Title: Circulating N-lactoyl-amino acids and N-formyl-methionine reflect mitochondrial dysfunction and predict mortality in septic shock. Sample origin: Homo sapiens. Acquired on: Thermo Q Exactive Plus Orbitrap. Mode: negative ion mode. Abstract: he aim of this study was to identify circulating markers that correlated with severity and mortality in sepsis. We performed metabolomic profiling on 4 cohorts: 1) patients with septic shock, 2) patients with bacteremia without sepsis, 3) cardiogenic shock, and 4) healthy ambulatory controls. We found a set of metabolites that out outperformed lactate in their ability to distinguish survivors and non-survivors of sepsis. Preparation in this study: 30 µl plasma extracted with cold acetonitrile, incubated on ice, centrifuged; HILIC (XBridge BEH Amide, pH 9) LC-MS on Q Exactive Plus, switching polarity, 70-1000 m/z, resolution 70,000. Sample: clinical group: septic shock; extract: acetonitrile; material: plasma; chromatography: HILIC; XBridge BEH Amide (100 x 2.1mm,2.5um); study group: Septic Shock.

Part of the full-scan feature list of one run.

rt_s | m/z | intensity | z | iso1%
87 | 223.134 | 7.1e5 | - | -
87 | 225.060 | 5.3e5 | 2 | 31
87 | 295.228 | 4.8e5 | - | -
87 | 247.171 | 4.5e5 | - | -
87 | 269.212 | 4.3e5 | 1 | 17
87 | 419.208 | 4.3e5 | 1 | 28
87 | 156.067 | 4.0e5 | - | -
87 | 211.171 | 3.8e5 | - | -
87 | 299.259 | 3.4e5 | - | -
87 | 278.221 | 3.1e5 | - | -
87 | 291.125 | 2.9e5 | - | -
87 | 583.257 | 2.5e5 | - | -
87 | 295.957 | 2.3e5 | - | -
87 | 155.062 | 2.3e5 | - | -
87 | 415.217 | 1.9e5 | - | -
87 | 405.228 | 1.9e5 | - | -
87 | 328.237 | 1.8e5 | - | -
87 | 231.052 | 1.6e5 | - | -
87 | 219.139 | 1.6e5 | - | -
87 | 130.066 | 1.5e5 | - | -
87 | 557.458 | 1.4e5 | - | -
87 | 178.087 | 1.3e5 | - | -
87 | 99.045 | 1.2e5 | - | -
87 | 136.040 | 1.2e5 | - | -
87 | 317.212 | 1.1e5 | - | -
87 | 173.987 | 1.1e5 | - | -
87 | 220.887 | 9.7e4 | - | -
87 | 235.134 | 9.2e4 | - | -
87 | 185.082 | 8.1e4 | - | -
87 | 79.957 | 4.4e4 | - | -
87 | 127.076 | 4.0e4 | - | -
89 | 329.176 | 4.7e5 | 1 | 19
89 | 271.228 | 4.4e5 | 1 | 20
89 | 185.155 | 4.0e5 | - | -
89 | 293.213 | 2.8e5 | - | -
89 | 225.070 | 2.4e5 | 2 | 28
89 | 283.957 | 2.0e5 | - | -
89 | 359.187 | 1.8e5 | - | -
89 | 291.197 | 1.7e5 | - | -
89 | 876.614 | 1.1e5 | - | -
